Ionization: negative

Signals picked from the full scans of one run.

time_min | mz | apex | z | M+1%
19.01 | 175.872 | 6.1e0 | - | -
19.03 | 162.893 | 1.4e1 | - | -
19.04 | 134.988 | 1.5e1 | - | -
19.04 | 379.796 | 8.1e0 | - | -
19.05 | 137.014 | 4.8e1 | - | -
19.05 | 178.981 | 1.8e1 | - | -
19.05 | 262.861 | 1.7e1 | - | -
19.06 | 206.979 | 2.6e1 | - | -
19.07 | 162.990 | 1.3e1 | - | -
19.08 | 145.934 | 1.5e1 | - | -
19.08 | 103.923 | 1.5e1 | - | -
19.09 | 352.851 | 1.4e1 | - | -
19.09 | 116.932 | 1.7e1 | - | -
19.09 | 136.912 | 6.1e0 | - | -
19.10 | 112.992 | 5.1e0 | - | -
19.11 | 183.020 | 1.7e1 | - | -
19.11 | 263.878 | 1.3e1 | - | -
19.12 | 174.884 | 1.2e1 | - | -
19.14 | 162.894 | 1.4e1 | - | -
19.15 | 134.867 | 5.1e0 | - | -
19.17 | 217.864 | 2.0e1 | - | -
19.18 | 159.891 | 9.1e0 | - | -
19.19 | 183.024 | 1.4e1 | - | -
19.20 | 116.929 | 1.7e1 | - | -
19.20 | 171.874 | 7.1e0 | - | -
19.20 | 190.875 | 5.1e0 | - | -
19.20 | 119.002 | 1.1e1 | - | -
19.21 | 146.893 | 5.1e0 | - | -
19.24 | 162.988 | 1.5e1 | - | -
19.26 | 206.978 | 2.3e1 | - | -
19.26 | 103.921 | 1.1e1 | - | -
19.26 | 174.885 | 8.1e0 | - | -
19.28 | 469.780 | 1.2e1 | - | -
19.28 | 275.040 | 5.1e0 | - | -
19.29 | 152.902 | 8.4e0 | - | -
19.29 | 115.927 | 6.1e0 | - | -
19.29 | 148.903 | 5.0e0 | - | -
19.30 | 100.932 | 8.1e0 | - | -
19.30 | 105.935 | 7.1e0 | - | -
19.31 | 190.929 | 1.4e1 | - | -
19.31 | 161.896 | 9.1e0 | - | -
19.32 | 160.897 | 1.3e1 | - | -
19.37 | 190.872 | 7.1e0 | - | -
19.38 | 134.990 | 1.3e1 | - | -
19.38 | 161.904 | 8.6e0 | - | -
19.38 | 100.955 | 5.1e0 | - | -
19.39 | 352.870 | 1.3e1 | - | -
19.39 | 135.908 | 5.1e0 | - | -
19.41 | 183.019 | 1.3e1 | - | -
19.42 | 162.983 | 1.7e1 | - | -
19.42 | 215.880 | 5.1e0 | - | -
19.42 | 263.875 | 1.4e1 | - | -
19.42 | 100.933 | 1.1e1 | - | -
19.42 | 156.898 | 1.0e1 | - | -
19.43 | 164.903 | 1.0e1 | - | -
19.44 | 103.927 | 1.1e1 | - | -
19.46 | 150.921 | 9.1e0 | - | -
